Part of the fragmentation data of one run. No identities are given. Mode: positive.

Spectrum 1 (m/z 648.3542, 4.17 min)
(648.3617, 999) (646.3542, 12) (645.8582, 24) (645.3531, 31) (232.1277, 11) (221.1386, 15) (188.1027, 17) (177.1117, 64) (166.0889, 21) (155.0989, 16) (144.0766, 23) (133.0855, 113) (124.0801, 11) (89.0590, 41)

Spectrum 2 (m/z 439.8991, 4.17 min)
(439.9032, 999) (438.2331, 758) (437.8984, 849) (437.2331, 106) (221.1404, 97) (177.1110, 308) (166.0881, 118) (146.0930, 142) (144.0772, 152) (133.0849, 537) (124.0803, 249) (102.0664, 128) (89.0592, 515) (73.0271, 76)

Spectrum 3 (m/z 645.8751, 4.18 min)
(265.1641, 82) (221.1387, 239) (199.1247, 127) (177.1115, 567) (166.0906, 123) (155.0999, 183) (146.0926, 105) (144.0767, 92) (133.0852, 999) (124.0801, 153) (117.0906, 73) (102.0669, 103) (89.0592, 424) (87.0432, 97)

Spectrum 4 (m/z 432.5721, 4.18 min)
(430.3332, 999) (221.1368, 64) (177.1132, 310) (166.0888, 72) (155.0988, 132) (144.0760, 108) (134.0886, 79) (133.0856, 694) (124.0794, 235) (102.0668, 453) (89.0592, 668) (87.0428, 88) (80.0542, 175) (73.0278, 256)

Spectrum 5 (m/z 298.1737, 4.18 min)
(285.1599, 473) (272.1519, 173) (225.1386, 115) (213.1356, 90) (212.1306, 108) (197.1349, 101) (180.0994, 184) (178.0852, 131) (170.0660, 96) (166.0854, 617) (157.1001, 117) (126.0913, 999) (124.0755, 211) (83.0856, 569)

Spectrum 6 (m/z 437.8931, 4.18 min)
(437.8992, 427) (393.2112, 92) (221.1393, 129) (177.1114, 452) (166.0901, 162) (155.0985, 79) (144.0765, 212) (133.0852, 999) (124.0800, 195) (102.0667, 305) (89.0595, 759) (87.0432, 109) (80.0545, 100) (73.0284, 142)

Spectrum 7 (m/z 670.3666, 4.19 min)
(670.3749, 999) (668.3878, 13) (667.8761, 24) (667.3668, 34) (254.1416, 7) (232.1295, 8) (221.1358, 5) (210.1167, 14) (188.1025, 16) (177.1120, 13) (166.0898, 22) (144.0764, 17) (133.0850, 25) (89.0596, 24)

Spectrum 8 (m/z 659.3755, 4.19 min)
(276.1538, 89) (265.1646, 86) (254.1423, 165) (232.1287, 286) (221.1377, 221) (210.1159, 344) (188.1022, 551) (177.1119, 620) (175.0954, 85) (166.0897, 619) (144.0763, 587) (133.0854, 999) (117.0905, 94) (89.0589, 504)

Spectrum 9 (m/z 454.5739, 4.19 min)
(452.9084, 999) (438.2320, 42) (301.1812, 34) (221.1366, 32) (218.0967, 30) (215.1423, 42) (180.1012, 34) (177.1118, 102) (166.0887, 83) (144.0761, 81) (133.0850, 132) (117.0906, 34) (89.0593, 120)

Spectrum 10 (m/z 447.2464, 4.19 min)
(431.3347, 308) (430.3314, 999) (177.1117, 50) (166.0903, 32) (144.0768, 41) (133.0855, 100) (128.0703, 33) (89.0586, 59)

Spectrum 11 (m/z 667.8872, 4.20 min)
(667.8911, 375) (659.3853, 154) (254.1400, 139) (232.1293, 161) (221.1382, 262) (210.1145, 214) (199.1243, 102) (188.1026, 345) (177.1118, 510) (166.0893, 422) (155.0987, 170) (144.0771, 188) (133.0856, 999) (89.0594, 397)

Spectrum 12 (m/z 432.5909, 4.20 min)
(430.3309, 999) (180.1019, 76) (178.1182, 30) (177.1114, 108) (133.0856, 276) (128.0698, 51) (124.0796, 98) (102.0672, 96) (89.0594, 221) (80.0543, 72) (73.0280, 61)

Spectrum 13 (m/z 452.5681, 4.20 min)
(450.2956, 261) (437.2346, 134) (432.3374, 433) (431.3361, 420) (221.1378, 192) (188.1047, 109) (177.1113, 683) (166.0890, 244) (144.0775, 445) (133.0856, 999) (124.0812, 234) (102.0668, 214) (89.0594, 822) (73.0277, 101)

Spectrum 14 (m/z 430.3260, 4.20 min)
(430.3303, 999) (273.2186, 63) (168.0974, 32) (161.1341, 45) (156.0997, 40) (145.0983, 28) (133.0859, 106) (128.0697, 237) (126.0905, 38) (100.0747, 95) (89.0592, 138) (87.0425, 41) (80.0544, 74) (73.0289, 85)

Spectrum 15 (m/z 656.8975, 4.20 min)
(655.3530, 276) (498.2590, 90) (276.1558, 95) (254.1426, 131) (232.1289, 272) (221.1369, 248) (210.1154, 328) (188.1029, 562) (177.1121, 557) (166.0893, 674) (144.0768, 693) (133.0855, 999) (131.0691, 117) (89.0590, 439)

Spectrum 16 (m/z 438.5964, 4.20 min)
(393.2094, 104) (349.1837, 95) (305.1558, 101) (180.1010, 109) (177.1114, 432) (168.1033, 137) (166.0856, 103) (146.0927, 226) (144.0760, 194) (133.0853, 999) (124.0807, 331) (102.0679, 214) (89.0594, 603) (80.0541, 274)

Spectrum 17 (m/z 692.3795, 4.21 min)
(692.3881, 999) (690.4047, 15) (689.8919, 28) (689.3817, 30) (254.1434, 8) (232.1290, 11) (221.1382, 7) (210.1161, 14) (188.1034, 15) (177.1117, 15) (166.0896, 20) (144.0774, 14) (133.0853, 24) (89.0592, 14)

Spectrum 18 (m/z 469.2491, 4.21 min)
(469.2554, 999) (467.2493, 408) (188.1034, 15) (180.1013, 13) (177.1119, 15) (166.0897, 20) (144.0756, 18) (133.0854, 28) (89.0591, 20)

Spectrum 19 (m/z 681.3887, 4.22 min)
(678.3646, 73) (276.1568, 116) (265.1645, 73) (254.1438, 222) (232.1297, 297) (221.1388, 298) (210.1154, 392) (188.1028, 576) (177.1115, 682) (166.0895, 605) (144.0766, 658) (133.0854, 999) (89.0590, 529) (87.0436, 97)

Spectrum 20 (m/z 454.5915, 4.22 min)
(452.9102, 254) (437.2355, 120) (221.1394, 105) (177.1119, 512) (168.1070, 103) (166.0892, 152) (146.0927, 121) (144.0760, 319) (133.0856, 999) (124.0800, 192) (102.0669, 295) (89.0591, 856) (87.0437, 127) (80.0541, 118)

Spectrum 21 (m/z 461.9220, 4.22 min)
(254.1413, 93) (232.1295, 149) (221.1371, 196) (210.1157, 173) (188.1034, 271) (177.1118, 555) (175.0873, 95) (174.0726, 113) (166.0892, 477) (144.0764, 686) (137.0623, 169) (133.0855, 999) (124.0799, 108) (89.0593, 708)

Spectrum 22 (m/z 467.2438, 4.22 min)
(467.2492, 999) (464.7573, 43) (464.2572, 68) (221.1366, 46) (188.1029, 43) (180.1025, 38) (177.1116, 158) (166.0907, 61) (144.0762, 133) (133.0854, 302) (124.0803, 36) (102.0668, 41) (89.0593, 170) (73.0287, 36)

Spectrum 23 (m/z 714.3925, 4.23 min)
(714.4008, 999) (712.4213, 21) (711.9180, 35) (711.3932, 27) (703.4085, 9) (254.1439, 11) (232.1308, 9) (210.1165, 16) (188.1032, 19) (177.1119, 13) (166.0896, 24) (144.0761, 12) (133.0848, 26) (89.0587, 21)

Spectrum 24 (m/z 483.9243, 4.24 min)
(483.9305, 999) (482.2587, 266) (481.9245, 409) (177.1118, 23) (166.0882, 19) (144.0765, 21) (133.0856, 30) (89.0593, 21)

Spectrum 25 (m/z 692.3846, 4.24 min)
(692.3870, 999) (689.3762, 43) (265.1660, 48) (243.1522, 46) (221.1375, 103) (199.1251, 84) (178.1147, 40) (177.1126, 335) (155.0986, 94) (146.0925, 48) (133.0854, 485) (124.0809, 53) (102.0664, 40) (89.0592, 208)

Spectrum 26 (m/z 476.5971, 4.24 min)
(461.2531, 180) (425.2292, 118) (309.1897, 97) (247.1694, 118) (232.1299, 94) (221.1382, 265) (210.1157, 210) (188.1028, 374) (177.1120, 573) (166.0892, 682) (144.0760, 779) (137.0630, 108) (133.0853, 999) (89.0596, 657)

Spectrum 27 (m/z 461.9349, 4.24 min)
(221.1378, 58) (188.1032, 80) (177.1111, 363) (166.0892, 76) (155.0986, 124) (146.0934, 113) (144.0757, 95) (133.0854, 999) (124.0801, 337) (102.0672, 395) (89.0594, 819) (87.0438, 122) (80.0543, 184) (73.0283, 172)

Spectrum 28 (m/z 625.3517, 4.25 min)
(623.0325, 229) (622.0286, 999) (594.3358, 175) (593.3333, 437) (558.0202, 48) (540.0054, 124) (477.9879, 44) (469.2539, 187) (468.2492, 583) (466.2336, 35) (344.1729, 171) (343.1637, 43) (301.1533, 37) (180.1010, 42)

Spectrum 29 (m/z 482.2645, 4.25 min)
(482.2596, 999) (461.2537, 102) (425.2332, 87) (407.2223, 72) (247.1705, 123) (221.1400, 100) (188.1029, 69) (177.1116, 248) (166.0895, 97) (144.0762, 243) (133.0851, 445) (124.0792, 85) (102.0669, 88) (89.0590, 340)

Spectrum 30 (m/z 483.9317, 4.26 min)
(483.9302, 999) (482.2597, 300) (481.9252, 442) (221.1385, 61) (188.1026, 44) (177.1128, 191) (166.0896, 98) (146.0932, 48) (144.0769, 151) (133.0856, 354) (124.0800, 106) (102.0674, 90) (89.0594, 316) (80.0544, 50)

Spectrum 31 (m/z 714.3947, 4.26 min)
(714.4020, 999) (712.4197, 27) (711.9125, 43) (711.3928, 28) (265.1642, 24) (221.1385, 65) (199.1262, 35) (188.1034, 32) (177.1125, 144) (166.0898, 30) (155.0991, 29) (133.0855, 215) (124.0804, 25) (89.0594, 102)

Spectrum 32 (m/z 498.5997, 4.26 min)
(498.6059, 999) (496.9343, 213) (496.6005, 321) (188.1027, 10) (177.1115, 17) (166.0898, 21) (144.0761, 20) (133.0852, 16) (89.0595, 11)

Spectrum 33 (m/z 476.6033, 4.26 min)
(461.2554, 102) (188.1028, 108) (177.1118, 444) (166.0896, 167) (155.0981, 145) (146.0929, 110) (144.0761, 188) (133.0853, 999) (124.0803, 309) (102.0672, 397) (89.0591, 720) (87.0436, 97) (80.0541, 162) (73.0276, 107)

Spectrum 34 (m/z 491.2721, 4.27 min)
(331.1704, 112) (254.1430, 132) (232.1299, 193) (221.1377, 272) (210.1158, 372) (188.1026, 534) (177.1117, 759) (166.0895, 754) (144.0764, 999) (137.0621, 229) (134.0893, 119) (133.0854, 993) (124.0793, 86) (89.0591, 801)

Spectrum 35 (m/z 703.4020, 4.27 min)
(703.4004, 141) (276.1554, 322) (265.1637, 133) (254.1413, 186) (232.1292, 442) (221.1388, 207) (210.1176, 345) (188.1024, 477) (177.1126, 561) (166.0889, 593) (144.0775, 294) (133.0846, 999) (89.0587, 528) (87.0440, 182)

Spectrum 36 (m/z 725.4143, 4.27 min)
(725.4197, 136) (309.1900, 115) (276.1563, 127) (254.1400, 268) (232.1289, 341) (221.1387, 305) (210.1162, 568) (188.1026, 596) (177.1121, 703) (175.0952, 116) (166.0891, 720) (144.0762, 579) (133.0854, 999) (89.0592, 567)

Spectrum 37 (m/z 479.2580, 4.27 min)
(180.1006, 62) (177.1121, 217) (144.0753, 57) (134.0899, 73) (133.0860, 635) (131.0698, 54) (124.0798, 156) (102.0668, 310) (99.0432, 76) (90.0636, 83) (89.0594, 999) (87.0443, 111) (80.0538, 252) (73.0279, 450)

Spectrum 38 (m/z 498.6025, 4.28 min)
(498.6058, 999) (496.9345, 222) (496.5996, 313) (221.1386, 25) (188.1028, 27) (177.1117, 87) (166.0891, 47) (146.0931, 21) (144.0767, 65) (133.0855, 173) (124.0802, 40) (102.0668, 34) (89.0596, 136) (80.0544, 26)

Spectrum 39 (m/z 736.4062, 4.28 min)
(736.4136, 999) (734.4338, 40) (733.9343, 37) (733.4031, 23) (254.1427, 23) (221.1381, 38) (199.1244, 27) (188.1031, 28) (177.1122, 72) (166.0906, 27) (155.0993, 25) (144.0759, 18) (133.0859, 155) (89.0592, 64)

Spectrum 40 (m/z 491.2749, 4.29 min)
(221.1371, 98) (210.1165, 78) (188.1024, 155) (177.1116, 451) (166.0891, 207) (155.0987, 141) (146.0932, 117) (144.0769, 246) (133.0856, 999) (124.0802, 279) (102.0672, 291) (89.0592, 580) (80.0540, 162) (73.0278, 103)

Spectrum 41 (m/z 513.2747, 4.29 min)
(513.2811, 999) (511.6100, 176) (511.2755, 274) (210.1144, 10) (188.1029, 12) (177.1113, 12) (166.0896, 19) (144.0767, 17) (133.0849, 15) (89.0591, 11)

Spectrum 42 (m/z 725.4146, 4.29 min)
(298.1685, 140) (276.1544, 131) (265.1612, 99) (254.1412, 234) (232.1294, 349) (221.1381, 213) (210.1169, 298) (199.1266, 122) (188.1016, 445) (177.1127, 536) (166.0892, 533) (144.0756, 389) (133.0854, 999) (89.0595, 438)

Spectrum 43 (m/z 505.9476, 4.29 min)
(503.2599, 77) (265.1664, 82) (254.1416, 111) (232.1288, 184) (221.1378, 197) (210.1162, 256) (188.1021, 393) (177.1113, 559) (175.0890, 79) (166.0898, 675) (144.0764, 870) (137.0624, 130) (133.0852, 999) (89.0594, 559)

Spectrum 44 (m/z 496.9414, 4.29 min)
(496.9339, 417) (437.2349, 98) (393.2095, 90) (221.1378, 233) (210.1159, 89) (188.1026, 129) (177.1119, 596) (166.0895, 249) (146.0925, 129) (144.0761, 374) (133.0856, 999) (124.0803, 226) (102.0669, 269) (89.0594, 743)

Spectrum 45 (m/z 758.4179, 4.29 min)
(758.4268, 999) (756.4507, 44) (755.9458, 58) (755.4200, 26) (747.4312, 13) (254.1404, 11) (232.1294, 12) (210.1154, 12) (188.1022, 22) (177.1122, 21) (166.0887, 31) (144.0758, 13) (133.0857, 44) (89.0589, 21)

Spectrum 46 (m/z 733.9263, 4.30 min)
(733.9307, 88) (434.2229, 72) (309.1896, 71) (265.1674, 63) (243.1508, 134) (221.1387, 272) (199.1227, 121) (177.1122, 595) (155.0990, 149) (133.0854, 999) (131.0694, 72) (102.0674, 81) (89.0595, 318) (87.0447, 71)

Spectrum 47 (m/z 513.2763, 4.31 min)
(513.2812, 999) (511.6100, 176) (511.2753, 249) (221.1402, 16) (210.1159, 12) (188.1031, 21) (177.1118, 60) (166.0901, 39) (146.0931, 12) (144.0767, 45) (133.0857, 96) (124.0809, 24) (102.0677, 19) (89.0593, 67)

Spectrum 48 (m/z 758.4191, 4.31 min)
(758.4266, 999) (756.4546, 34) (755.9458, 64) (755.4202, 33) (747.9416, 17) (243.1539, 17) (221.1378, 31) (199.1243, 29) (188.1036, 20) (177.1120, 79) (166.0906, 18) (144.0760, 16) (133.0854, 93) (89.0593, 63)

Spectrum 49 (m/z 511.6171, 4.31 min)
(511.6099, 959) (437.2335, 93) (221.1375, 215) (188.1031, 172) (177.1115, 560) (166.0896, 384) (155.0988, 113) (146.0938, 153) (144.0766, 503) (133.0853, 999) (124.0800, 270) (102.0669, 192) (89.0592, 651) (80.0541, 122)

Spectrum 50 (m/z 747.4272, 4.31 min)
(283.1730, 124) (265.1633, 78) (254.1425, 161) (232.1276, 301) (221.1377, 253) (210.1158, 300) (188.1031, 666) (180.1015, 85) (177.1118, 553) (166.0896, 441) (144.0768, 283) (133.0851, 999) (117.0903, 105) (89.0591, 598)

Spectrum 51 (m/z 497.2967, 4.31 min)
(437.2338, 78) (221.1381, 182) (188.1032, 140) (177.1116, 527) (168.1068, 87) (166.0892, 241) (155.0986, 122) (146.0937, 187) (144.0764, 418) (133.0855, 999) (124.0801, 349) (102.0668, 310) (89.0593, 658) (80.0543, 129)

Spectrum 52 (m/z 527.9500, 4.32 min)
(527.9562, 999) (526.2854, 164) (525.9504, 227) (210.1175, 7) (188.1023, 11) (177.1118, 11) (166.0905, 19) (144.0760, 18) (133.0853, 18) (89.0588, 10)

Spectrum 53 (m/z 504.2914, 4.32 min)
(221.1381, 105) (188.1029, 94) (177.1116, 414) (166.0894, 165) (155.0989, 147) (146.0936, 120) (144.0763, 154) (133.0855, 999) (124.0802, 340) (102.0672, 357) (89.0593, 723) (87.0438, 113) (80.0543, 181) (73.0283, 141)

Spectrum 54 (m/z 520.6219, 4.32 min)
(518.2757, 127) (254.1404, 151) (232.1291, 285) (221.1379, 381) (210.1160, 347) (188.1023, 642) (177.1114, 818) (175.0891, 111) (166.0895, 972) (144.0767, 999) (137.0623, 193) (134.0887, 93) (133.0854, 958) (89.0594, 821)

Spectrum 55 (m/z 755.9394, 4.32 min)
(755.9344, 154) (309.1899, 124) (265.1642, 139) (243.1510, 126) (221.1388, 375) (199.1261, 127) (177.1122, 904) (175.0959, 139) (155.0989, 329) (146.0945, 115) (133.0852, 999) (124.0798, 150) (89.0589, 431) (87.0443, 113)

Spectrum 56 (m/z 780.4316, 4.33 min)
(780.4412, 999) (778.4677, 52) (777.9582, 53) (777.4333, 28) (232.1303, 15) (221.1390, 22) (210.1173, 20) (188.1035, 22) (177.1115, 53) (175.0970, 17) (166.0891, 15) (155.0981, 15) (133.0858, 74) (89.0592, 47)

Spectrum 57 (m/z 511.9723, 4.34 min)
(393.2064, 97) (221.1387, 245) (188.1025, 137) (177.1113, 577) (166.0896, 323) (155.0989, 151) (146.0927, 216) (144.0762, 438) (133.0855, 999) (124.0800, 293) (102.0670, 302) (89.0595, 694) (87.0433, 120) (80.0543, 137)

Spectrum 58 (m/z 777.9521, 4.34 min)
(777.9625, 315) (353.2151, 92) (309.1915, 123) (265.1633, 118) (243.1516, 125) (221.1377, 342) (210.1160, 90) (199.1263, 229) (177.1122, 803) (155.0972, 216) (133.0855, 999) (117.0909, 91) (89.0592, 383) (87.0438, 145)

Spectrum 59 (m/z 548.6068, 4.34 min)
(533.9449, 311) (533.6114, 527) (533.2797, 634) (528.6246, 293) (528.2902, 741) (527.9575, 999) (422.2423, 465) (188.1027, 236) (180.1024, 250) (177.1121, 313) (166.0901, 271) (144.0766, 463) (133.0849, 368) (89.0593, 433)

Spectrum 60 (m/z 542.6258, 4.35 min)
(542.6322, 999) (540.9610, 139) (540.6265, 179) (232.1287, 7) (221.1365, 9) (210.1162, 10) (188.1033, 13) (177.1115, 34) (166.0898, 24) (144.0769, 30) (133.0859, 47) (124.0801, 10) (102.0675, 7) (89.0591, 29)

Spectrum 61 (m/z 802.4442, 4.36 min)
(802.4536, 999) (800.4753, 58) (799.9699, 76) (799.4457, 22) (791.9626, 14) (791.4661, 11) (265.1673, 13) (232.1285, 17) (210.1158, 17) (188.1035, 14) (177.1121, 39) (144.0756, 15) (133.0862, 81) (89.0593, 29)

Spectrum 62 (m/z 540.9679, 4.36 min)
(540.9605, 999) (232.1284, 98) (221.1381, 174) (210.1162, 110) (188.1028, 240) (177.1114, 542) (166.0899, 335) (155.0985, 109) (146.0933, 104) (144.0762, 410) (133.0856, 986) (124.0802, 221) (102.0672, 158) (89.0590, 605)

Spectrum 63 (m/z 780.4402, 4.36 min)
(780.4409, 968) (472.2434, 153) (309.1915, 116) (265.1655, 227) (243.1513, 179) (221.1366, 293) (219.1247, 101) (199.1265, 122) (177.1115, 587) (175.0953, 144) (155.0991, 246) (146.0941, 122) (133.0856, 999) (89.0592, 348)

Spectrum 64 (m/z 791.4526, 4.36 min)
(791.4514, 140) (276.1564, 134) (254.1436, 411) (232.1285, 321) (221.1397, 347) (210.1156, 441) (188.1038, 507) (180.1020, 137) (177.1129, 537) (175.0942, 149) (166.0893, 559) (144.0774, 312) (133.0852, 999) (89.0595, 480)

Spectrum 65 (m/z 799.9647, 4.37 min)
(799.9673, 539) (309.1934, 173) (265.1649, 234) (254.1423, 149) (221.1383, 488) (219.1200, 109) (199.1252, 279) (188.1027, 102) (177.1110, 709) (175.0939, 151) (166.0896, 139) (155.0990, 107) (133.0860, 999) (89.0597, 720)

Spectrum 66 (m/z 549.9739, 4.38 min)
(548.3300, 176) (547.3264, 401) (232.1293, 232) (221.1378, 202) (210.1158, 217) (188.1030, 357) (177.1119, 629) (166.0897, 450) (155.0980, 146) (144.0764, 469) (133.0854, 999) (124.0808, 220) (102.0669, 179) (89.0592, 501)

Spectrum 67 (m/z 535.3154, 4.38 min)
(221.1373, 99) (188.1030, 65) (177.1116, 411) (166.0900, 82) (155.0986, 204) (146.0936, 146) (144.0772, 68) (133.0854, 999) (124.0804, 394) (102.0672, 327) (89.0592, 537) (87.0438, 72) (80.0543, 131) (73.0276, 77)

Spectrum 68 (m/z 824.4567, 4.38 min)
(824.4656, 999) (822.4900, 70) (821.9873, 103) (821.4589, 30) (813.4688, 16) (265.1631, 18) (232.1304, 16) (221.1381, 30) (199.1251, 22) (188.1029, 20) (177.1125, 41) (166.0891, 18) (133.0856, 70) (89.0584, 35)

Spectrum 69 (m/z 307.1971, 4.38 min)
(247.1809, 54) (183.1200, 48) (182.1169, 477) (164.1075, 117) (136.1115, 62) (126.0912, 55) (123.0993, 93) (122.0959, 999) (119.0855, 39) (109.0877, 62) (108.0800, 60) (105.0691, 31) (83.0846, 54)

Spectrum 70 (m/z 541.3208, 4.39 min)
(393.2079, 86) (221.1378, 171) (210.1159, 93) (188.1031, 174) (177.1119, 498) (166.0894, 330) (155.0988, 129) (146.0928, 151) (144.0759, 434) (133.0853, 999) (124.0805, 236) (102.0677, 295) (89.0592, 724) (80.0543, 91)

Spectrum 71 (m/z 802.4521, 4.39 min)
(802.4532, 803) (309.1893, 130) (243.1566, 158) (221.1381, 343) (219.1218, 137) (210.1182, 118) (199.1240, 208) (177.1114, 541) (155.0982, 123) (134.0890, 204) (133.0856, 999) (131.0714, 184) (102.0669, 133) (89.0590, 314)

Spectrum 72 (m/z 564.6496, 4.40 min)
(254.1419, 109) (232.1290, 156) (221.1376, 167) (210.1158, 186) (188.1026, 293) (177.1117, 508) (166.0896, 332) (155.0985, 157) (146.0932, 118) (144.0763, 333) (133.0853, 999) (124.0803, 256) (102.0670, 162) (89.0591, 521)

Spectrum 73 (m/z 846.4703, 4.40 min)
(846.4793, 999) (844.5006, 82) (844.0020, 86) (843.4694, 38) (835.4896, 14) (276.1545, 15) (265.1660, 25) (243.1508, 24) (221.1385, 38) (210.1135, 15) (199.1247, 24) (177.1125, 79) (133.0857, 80) (89.0597, 20)

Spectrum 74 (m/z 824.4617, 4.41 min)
(824.4656, 999) (822.4724, 130) (822.4229, 76) (265.1667, 81) (243.1507, 72) (221.1395, 361) (199.1245, 131) (188.0996, 72) (180.1039, 72) (178.1130, 89) (177.1137, 429) (168.1059, 96) (133.0849, 765) (89.0586, 218)

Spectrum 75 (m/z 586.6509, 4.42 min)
(586.6586, 999) (584.9872, 111) (584.6526, 137) (254.1422, 8) (232.1282, 14) (221.1374, 6) (210.1160, 12) (188.1027, 17) (177.1113, 19) (166.0890, 22) (144.0763, 19) (133.0856, 26) (89.0593, 16)

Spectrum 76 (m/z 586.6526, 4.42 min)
(586.6589, 999) (584.9880, 109) (584.6536, 122) (232.1300, 14) (221.1381, 17) (210.1160, 13) (188.1031, 29) (177.1117, 48) (166.0896, 39) (144.0768, 40) (133.0855, 78) (124.0805, 13) (102.0669, 14) (89.0592, 48)

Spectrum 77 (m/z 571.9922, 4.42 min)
(570.3142, 173) (569.9779, 173) (221.1378, 169) (210.1164, 129) (188.1025, 184) (177.1118, 520) (166.0895, 353) (155.0986, 128) (146.0935, 170) (144.0768, 424) (133.0857, 999) (124.0801, 241) (102.0673, 225) (89.0593, 627)

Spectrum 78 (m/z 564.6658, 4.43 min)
(221.1386, 143) (199.1255, 70) (177.1119, 478) (166.0896, 88) (155.0985, 261) (146.0932, 195) (144.0762, 77) (134.0887, 76) (133.0855, 999) (124.0800, 345) (102.0673, 291) (89.0593, 487) (87.0435, 74) (80.0540, 123)

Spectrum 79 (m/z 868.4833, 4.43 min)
(868.4938, 999) (866.5187, 85) (866.0139, 120) (865.4882, 26) (858.0037, 29) (485.2952, 19) (309.1877, 31) (265.1685, 44) (243.1521, 20) (221.1393, 47) (199.1248, 28) (177.1125, 121) (133.0854, 127) (89.0592, 54)

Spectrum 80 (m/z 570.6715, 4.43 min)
(221.1389, 180) (210.1158, 103) (188.1021, 179) (177.1118, 563) (166.0899, 337) (155.0994, 102) (146.0938, 117) (144.0767, 429) (133.0853, 999) (124.0800, 306) (102.0675, 219) (89.0590, 613) (87.0438, 88) (80.0540, 96)

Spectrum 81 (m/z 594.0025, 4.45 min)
(254.1416, 94) (232.1288, 137) (221.1379, 173) (210.1156, 166) (188.1026, 232) (177.1114, 583) (166.0893, 283) (155.0982, 233) (146.0933, 153) (144.0758, 325) (133.0851, 999) (124.0798, 250) (102.0669, 188) (89.0590, 507)

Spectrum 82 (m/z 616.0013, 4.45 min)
(616.0078, 999) (614.3368, 107) (614.0026, 111) (608.6770, 5) (254.1406, 8) (232.1299, 11) (221.1354, 5) (210.1157, 16) (188.1019, 20) (177.1117, 15) (166.0893, 29) (144.0762, 21) (133.0851, 22) (89.0592, 14)

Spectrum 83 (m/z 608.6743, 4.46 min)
(606.6584, 89) (303.1691, 572) (276.1537, 136) (254.1411, 242) (232.1283, 431) (221.1363, 272) (210.1158, 514) (188.1025, 753) (180.1011, 150) (177.1114, 639) (166.0891, 815) (144.0763, 800) (133.0852, 999) (89.0591, 639)

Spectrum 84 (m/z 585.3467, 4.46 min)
(232.1282, 97) (221.1366, 207) (210.1152, 133) (188.1023, 293) (177.1114, 646) (166.0896, 345) (155.0986, 144) (146.0921, 164) (144.0764, 400) (133.0856, 999) (124.0798, 294) (102.0667, 277) (89.0590, 618) (87.0433, 109)

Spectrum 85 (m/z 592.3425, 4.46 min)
(221.1372, 162) (210.1159, 75) (199.1248, 98) (188.1029, 108) (177.1115, 503) (166.0892, 124) (155.0984, 258) (146.0932, 148) (144.0762, 147) (133.0854, 999) (124.0801, 228) (102.0669, 238) (89.0592, 420) (80.0540, 88)

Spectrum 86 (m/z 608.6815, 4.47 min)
(303.1667, 145) (221.1346, 196) (210.1126, 158) (199.1213, 120) (188.0998, 194) (177.1089, 637) (166.0872, 249) (155.0963, 255) (146.0909, 156) (144.0744, 253) (133.0834, 999) (124.0780, 252) (102.0655, 222) (89.0580, 529)

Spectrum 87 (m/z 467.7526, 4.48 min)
(466.2428, 933) (221.1353, 210) (196.0843, 128) (188.0991, 204) (177.1087, 512) (166.0880, 328) (144.0737, 365) (137.0600, 147) (133.0831, 916) (124.0785, 304) (102.0653, 315) (89.0582, 999) (80.0529, 167) (73.0272, 140)

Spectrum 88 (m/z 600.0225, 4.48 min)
(265.1595, 91) (221.1349, 230) (210.1138, 164) (188.0999, 265) (177.1089, 618) (168.1039, 134) (166.0870, 408) (155.0967, 113) (146.0913, 161) (144.0743, 403) (133.0835, 999) (124.0783, 341) (102.0651, 211) (89.0579, 638)

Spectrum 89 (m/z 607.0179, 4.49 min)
(303.1657, 99) (221.1343, 160) (199.1216, 99) (188.1000, 103) (177.1092, 589) (166.0876, 121) (155.0963, 263) (146.0909, 155) (144.0741, 106) (133.0835, 999) (124.0783, 318) (102.0656, 265) (89.0578, 476) (80.0528, 96)

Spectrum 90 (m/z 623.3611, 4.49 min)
(232.1201, 106) (221.1293, 194) (210.1080, 113) (199.1176, 105) (188.0964, 179) (177.1052, 619) (166.0834, 191) (155.0927, 263) (146.0878, 162) (144.0713, 184) (133.0804, 999) (124.0756, 278) (102.0633, 206) (89.0560, 536)

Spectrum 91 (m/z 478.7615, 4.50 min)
(477.2391, 561) (437.2194, 152) (221.1294, 182) (188.0953, 178) (177.1052, 684) (166.0830, 311) (146.0883, 203) (144.0710, 442) (133.0808, 999) (124.0756, 410) (102.0632, 280) (89.0559, 700) (80.0513, 138) (73.0252, 164)

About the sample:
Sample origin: Homo sapiens
Acquired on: maXis
Preparation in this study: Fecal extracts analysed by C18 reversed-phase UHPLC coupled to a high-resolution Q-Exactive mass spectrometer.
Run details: material: feces; clinical group: Crohn's disease
Project: IBD Severity Part 2 Human Samples
Tags: Human, IBD, Fecal, Serum
Accession: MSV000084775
